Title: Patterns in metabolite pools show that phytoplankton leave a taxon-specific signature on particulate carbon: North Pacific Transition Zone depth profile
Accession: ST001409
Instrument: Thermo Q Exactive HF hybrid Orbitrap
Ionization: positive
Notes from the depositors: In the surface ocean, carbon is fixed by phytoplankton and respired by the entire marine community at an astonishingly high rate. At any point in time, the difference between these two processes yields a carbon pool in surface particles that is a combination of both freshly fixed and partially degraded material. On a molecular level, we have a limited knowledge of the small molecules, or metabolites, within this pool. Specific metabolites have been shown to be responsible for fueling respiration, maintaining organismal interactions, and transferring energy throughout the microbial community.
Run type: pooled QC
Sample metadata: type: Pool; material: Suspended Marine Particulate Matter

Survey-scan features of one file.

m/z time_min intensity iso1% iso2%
159.092 7.69 4.3e4 - -
121.072 7.69 3.4e4 - -
176.092 7.71 1.2e5 - -
165.102 7.71 7.8e4 - -
315.301 7.71 7.4e4 - -
445.274 7.71 7.2e4 - -
146.060 7.71 5.4e4 - -
138.049 7.71 4.6e4 - -
243.593 7.71 4.5e4 - -
163.087 7.71 4.2e4 - -
200.103 7.71 4.0e4 - -
435.166 7.71 3.7e4 - -
202.108 7.71 3.3e4 - -
190.957 7.72 1.6e5 - -
208.116 7.72 1.5e5 - -
231.029 7.72 1.1e5 - -
193.020 7.72 1.1e5 - -
145.979 7.72 9.5e4 - -
198.124 7.72 9.1e4 - -
154.097 7.72 8.0e4 - -
195.088 7.72 7.6e4 - -
135.067 7.72 7.1e4 - -
193.109 7.72 5.3e4 - -
207.018 7.72 5.1e4 - -
243.207 7.72 5.1e4 - -
508.157 7.72 4.5e4 - -
357.098 7.72 4.5e4 - -
99.092 7.72 4.1e4 - -
211.108 7.72 3.3e4 - -
288.144 7.72 3.1e4 - -
170.048 7.74 3.8e4 - -
144.081 7.74 3.7e4 - -
154.072 7.74 3.1e4 - -
152.118 7.74 3.0e4 - -
191.089 7.75 8.6e4 - -
184.108 7.75 4.3e4 - -
82.066 7.75 3.0e4 - -
365.207 7.77 1.3e5 - -
130.134 7.77 5.1e4 - -
434.669 7.77 5.0e4 - -
194.129 7.77 4.8e4 - -
114.055 7.77 4.7e4 - -
249.185 7.77 4.7e4 - -
783.240 7.77 3.5e4 - -
147.984 7.79 2.3e5 - -
105.954 7.79 1.1e5 - -
291.069 7.79 7.6e4 - -
295.117 7.79 6.3e4 - -
137.130 7.79 4.6e4 - -
196.108 7.79 4.3e4 - -
92.131 7.79 4.2e4 - -
154.061 7.79 3.8e4 - -
225.123 7.79 3.2e4 - -
138.136 7.80 1.5e5 - -
163.098 7.80 1.0e5 - -
217.108 7.80 6.1e4 - -
64.065 7.80 4.5e4 - -
274.274 7.80 3.4e4 - -
91.095 7.82 4.5e4 - -
103.956 7.83 2.1e5 - -
93.138 7.83 1.4e5 - -
165.062 7.83 1.3e5 - -
89.071 7.83 1.2e5 - -
73.077 7.83 7.0e4 - -
115.087 7.83 5.2e4 - -
89.035 7.83 5.0e4 - -
130.050 7.83 4.7e4 - -
130.061 7.83 3.4e4 - -
152.071 7.85 1.9e5 - -
102.067 7.85 1.8e5 - -
75.056 7.85 9.8e4 - -
87.092 7.85 9.5e4 - -
158.154 7.85 9.2e4 - -
114.067 7.85 8.0e4 - -
105.066 7.85 8.0e4 - -
169.097 7.85 6.6e4 - -
215.103 7.85 5.8e4 - -
100.059 7.85 5.2e4 - -
99.092 7.85 4.4e4 - -
302.139 7.85 4.3e4 - -
169.072 7.85 4.3e4 - -
245.150 7.85 4.2e4 - -
60.056 7.85 3.8e4 - -
401.090 7.85 3.2e4 - -
87.056 7.86 9.5e4 - -
285.030 7.86 8.8e4 - -
126.055 7.86 4.4e4 - -
189.087 7.86 3.9e4 - -
275.143 7.88 7.7e4 - -
227.139 7.88 7.6e4 - -
134.071 7.88 7.0e4 - -
149.060 7.88 4.8e4 - -
210.076 7.88 4.2e4 - -
147.977 7.88 4.2e4 - -
272.150 7.88 3.4e4 - -
135.092 7.88 3.0e4 - -
124.076 7.89 6.1e4 - -
126.091 7.89 4.8e4 - -
90.055 7.89 4.5e4 - -
115.095 7.89 4.0e4 - -
283.165 7.89 3.4e4 - -
246.134 7.91 5.3e4 - -
153.066 7.91 4.5e4 - -
159.085 7.91 4.1e4 - -
524.216 7.91 4.1e4 - -
218.139 7.92 6.7e4 - -
128.107 7.92 4.8e4 - -
151.098 7.94 1.0e5 - -
181.031 7.94 9.8e4 - -
230.096 7.94 7.1e4 - -
422.184 7.94 5.8e4 - -
445.151 7.94 5.5e4 - -
138.091 7.94 5.3e4 - -
132.077 7.94 5.2e4 - -
216.124 7.94 4.3e4 - -
380.173 7.94 3.4e4 - -
309.041 7.94 3.2e4 - -
201.025 7.95 1.4e5 - -
330.141 7.95 1.1e5 - -
354.051 7.95 7.2e4 - -
174.124 7.95 6.8e4 - -
227.487 7.95 6.0e4 - -
143.067 7.95 5.7e4 - -
288.144 7.95 4.4e4 - -
316.285 7.95 4.1e4 - -
105.045 7.95 3.8e4 - -
155.118 7.95 3.4e4 - -
110.060 7.97 1.3e5 - -
172.133 7.97 1.2e5 - -
84.045 7.97 7.9e4 - -
93.058 7.97 7.5e4 - -
149.071 7.97 4.9e4 - -
137.107 7.97 4.6e4 - -
137.935 7.97 4.2e4 - -
156.138 7.97 3.6e4 - -
64.065 7.97 3.3e4 - -
428.275 7.98 5.4e4 - -
405.200 7.98 5.0e4 - -
92.050 7.98 4.9e4 - -
170.129 7.98 4.6e4 - -
131.162 7.98 4.2e4 - -
170.100 7.98 4.1e4 - -
203.139 7.98 3.9e4 - -
238.914 7.98 3.5e4 - -
149.023 8.00 2.0e5 - -
188.038 8.00 1.6e5 - -
280.263 8.00 9.5e4 - -
210.087 8.00 8.6e4 - -
137.637 8.00 8.3e4 - -
138.475 8.00 7.8e4 - -
98.060 8.00 7.6e4 - -
153.102 8.00 6.1e4 - -
136.076 8.00 5.9e4 - -
385.197 8.00 5.8e4 - -
243.149 8.00 4.7e4 - -
143.154 8.00 4.2e4 - -
226.180 8.00 4.2e4 - -
184.133 8.00 4.2e4 - -
230.103 8.00 3.7e4 - -
168.044 8.00 3.4e4 - -
296.046 8.01 2.1e5 - -
111.067 8.01 1.7e5 - -
129.077 8.01 1.0e5 - -
142.086 8.01 9.6e4 - -
190.050 8.01 6.5e4 - -
182.118 8.01 6.3e4 - -
121.072 8.01 5.2e4 - -
277.199 8.01 5.1e4 - -
175.087 8.01 4.7e4 - -
95.086 8.01 4.7e4 - -
261.160 8.01 4.6e4 - -
152.118 8.01 4.4e4 - -
168.065 8.01 3.8e4 - -
284.295 8.01 3.6e4 - -
336.326 8.01 3.2e4 - -
94.546 8.03 1.4e5 - -
127.050 8.03 1.3e5 - -
147.113 8.03 8.2e4 - -
176.082 8.03 5.4e4 - -
256.166 8.03 5.3e4 - -
122.097 8.03 4.8e4 - -
272.970 8.03 4.5e4 - -
138.176 8.03 4.1e4 - -
113.084 8.03 4.1e4 - -
179.118 8.03 3.7e4 - -
257.186 8.04 1.5e5 - -
117.066 8.04 1.4e5 - -
133.076 8.04 1.1e5 - -
96.045 8.04 7.7e4 - -
167.154 8.04 6.8e4 - -
208.100 8.04 6.1e4 - -
72.045 8.04 5.9e4 - -
329.280 8.04 4.6e4 - -
439.211 8.04 4.3e4 - -
177.077 8.04 4.1e4 - -
279.019 8.04 3.9e4 - -
140.038 8.06 2.2e5 - -
138.103 8.06 8.3e4 - -
166.050 8.06 7.4e4 - -
85.085 8.06 5.7e4 - -
288.290 8.06 4.7e4 - -
281.150 8.06 4.6e4 - -
159.076 8.07 5.5e4 - -
205.109 8.07 5.0e4 - -
148.039 8.07 4.5e4 - -
211.144 8.07 3.2e4 - -
311.020 8.09 5.5e4 - -
241.004 8.09 3.6e4 - -
213.094 8.10 1.7e5 - -
186.113 8.10 5.4e4 - -
97.065 8.10 3.0e4 - -
170.092 8.12 9.6e4 - -
455.181 8.12 6.4e4 - -
150.066 8.12 4.9e4 - -
243.134 8.12 3.3e4 - -
432.238 8.12 3.1e4 - -
145.076 8.13 4.7e4 - -
160.108 8.13 4.3e4 - -
283.165 8.13 3.2e4 - -
154.086 8.15 4.7e4 - -
99.092 8.15 3.6e4 - -
301.139 8.16 1.5e5 - -
333.169 8.16 7.7e4 - -
439.211 8.16 3.6e4 - -
100.040 8.18 7.5e4 - -
204.087 8.18 5.7e4 - -
161.096 8.18 3.2e4 - -
115.059 8.18 3.1e4 - -
178.107 8.19 9.3e4 - -
196.097 8.19 4.7e4 - -
222.097 8.19 3.5e4 - -
113.054 8.22 3.7e4 - -
274.274 8.24 4.3e4 - -
167.118 8.24 3.5e4 - -
196.144 8.24 3.1e4 - -
180.088 8.26 1.3e5 - -
222.149 8.26 4.4e4 - -
218.129 8.26 3.3e4 - -
208.108 8.26 3.2e4 - -
115.557 8.27 5.4e4 - -
100.051 8.27 3.3e4 - -
149.060 8.29 4.6e4 - -
210.113 8.29 4.0e4 - -
177.095 8.29 3.5e4 - -
227.486 8.29 3.1e4 - -
145.086 8.30 5.0e4 - -
174.113 8.32 2.4e5 - -
185.092 8.32 1.7e5 - -
191.093 8.32 5.7e4 - -
368.067 8.32 3.5e4 - -
209.084 8.33 1.8e5 - -
94.546 8.33 1.4e5 - -
153.139 8.33 3.5e4 - -
256.263 8.33 3.1e4 - -
198.113 8.35 8.1e4 - -
164.117 8.35 5.6e4 - -
200.128 8.35 5.3e4 - -
246.986 8.35 4.4e4 - -
154.061 8.35 4.0e4 - -
80.132 8.41 2.0e5 - -
221.084 8.41 9.9e4 - -
153.041 8.41 9.5e4 - -
163.110 8.41 4.9e4 - -
300.804 8.41 4.3e4 - -
182.129 8.41 3.9e4 - -
170.100 8.41 3.4e4 - -
153.054 8.42 1.6e5 - -
135.030 8.42 9.5e4 - -
125.130 8.42 6.4e4 - -
110.035 8.42 5.5e4 - -
363.144 8.42 4.6e4 - -
407.843 8.42 3.4e4 - -
223.116 8.42 3.1e4 - -
145.050 8.44 2.1e5 - -
228.080 8.44 1.6e5 - -
717.881 8.44 5.7e4 - -
229.122 8.44 5.1e4 - -
174.039 8.44 4.9e4 - -
170.065 8.44 3.6e4 - -
144.102 8.45 2.1e5 - -
209.092 8.45 1.2e5 - -
423.027 8.45 1.0e5 - -
427.023 8.45 9.7e4 - -
158.100 8.45 8.8e4 - -
198.079 8.45 8.4e4 - -
120.066 8.45 6.4e4 - -
227.488 8.45 3.9e4 - -
411.839 8.45 3.6e4 - -
142.123 8.45 3.5e4 - -
297.886 8.47 3.9e4 - -
136.022 8.47 3.7e4 - -
301.882 8.47 3.5e4 - -
801.646 8.50 3.5e4 - -
341.831 8.51 1.6e5 - -
438.784 8.51 9.2e4 - -
343.829 8.51 5.6e4 - -
719.879 8.51 5.4e4 - -
146.092 8.51 5.1e4 - -
106.009 8.51 4.3e4 - -
506.794 8.53 2.7e5 - -
425.025 8.53 2.0e5 - -
397.757 8.53 1.7e5 - -
308.892 8.53 1.6e5 - -
601.748 8.53 1.5e5 - -
314.886 8.53 1.5e5 - -
504.796 8.53 1.4e5 - -
609.740 8.53 1.4e5 - -
339.833 8.53 1.3e5 - -
169.072 8.53 6.1e4 - -
337.835 8.53 4.8e4 - -
317.831 8.53 4.5e4 - -
244.878 8.53 4.5e4 - -
136.076 8.53 4.3e4 - -
121.102 8.53 4.2e4 - -
206.139 8.53 4.2e4 - -
120.689 8.53 4.1e4 - -
121.376 8.53 4.0e4 - -
399.755 8.54 1.3e5 - -
230.140 8.54 1.2e5 - -
155.010 8.54 9.4e4 - -
62.019 8.54 7.3e4 - -
131.082 8.54 7.0e4 - -
242.880 8.54 6.6e4 - -
216.080 8.54 6.4e4 - -
61.011 8.54 5.6e4 - -
401.752 8.54 4.9e4 - -
170.100 8.54 3.6e4 - -
188.147 8.54 3.3e4 - -
166.046 8.56 2.7e5 - -
213.094 8.56 1.8e5 - -
510.790 8.56 1.6e5 - -
395.759 8.56 1.3e5 - -
166.061 8.56 1.2e5 - -
299.884 8.56 7.2e4 - -
98.985 8.56 4.8e4 - -
286.906 8.56 4.6e4 - -
298.806 8.56 4.2e4 - -
134.011 8.56 4.1e4 - -
132.013 8.56 4.0e4 - -
512.787 8.56 3.8e4 - -
315.833 8.56 3.7e4 - -
152.118 8.56 3.6e4 - -
184.133 8.56 3.4e4 - -
393.761 8.56 3.4e4 - -
440.781 8.57 6.9e4 - -
409.841 8.57 5.0e4 - -
509.894 8.57 5.0e4 - -
243.149 8.57 3.5e4 - -
241.960 8.59 1.1e5 - -
176.111 8.59 4.0e4 - -
127.073 8.59 3.6e4 - -
287.902 8.59 3.5e4 - -
167.118 8.59 3.3e4 - -
244.988 8.59 3.2e4 - -
302.912 8.59 3.0e4 - -
281.909 8.60 2.1e5 16 -
167.054 8.60 1.1e5 - -
243.958 8.60 1.1e5 - -
105.043 8.60 8.4e4 - -
238.154 8.60 4.8e4 - -
192.113 8.60 4.5e4 - -
410.943 8.60 3.5e4 - -
168.102 8.60 3.2e4 - -
285.904 8.62 2.5e5 - -
184.956 8.62 1.2e5 - -
169.008 8.62 1.0e5 - -
436.785 8.62 5.5e4 - -
168.044 8.62 5.3e4 - -
143.154 8.62 3.4e4 - -
242.223 8.63 8.1e4 - -
414.939 8.63 4.9e4 - -
368.067 8.63 3.3e4 - -
216.085 8.63 3.2e4 - -
106.066 8.63 3.1e4 - -
120.081 8.65 3.7e4 - -
121.089 8.66 6.1e4 - -
204.964 8.66 3.8e4 - -
167.047 8.66 3.4e4 - -
186.954 8.68 1.2e5 - -
115.059 8.68 4.1e4 - -
227.486 8.68 3.8e4 - -
94.546 8.69 1.5e5 - -
357.015 8.69 8.2e4 - -
130.050 8.71 1.3e5 - -
144.079 8.71 1.1e5 - -
102.055 8.71 5.6e4 - -
198.087 8.71 3.1e4 - -
189.123 8.72 2.5e5 - -
99.092 8.72 3.9e4 - -
202.108 8.72 3.8e4 - -
179.118 8.72 3.2e4 - -
108.056 8.72 3.0e4 - -
184.108 8.74 1.2e5 - -
412.941 8.74 6.6e4 - -
172.110 8.74 4.7e4 - -
164.093 8.74 3.9e4 - -
193.144 8.74 3.1e4 - -
168.066 8.75 5.0e4 - -
190.050 8.75 4.6e4 - -
149.060 8.75 4.5e4 - -
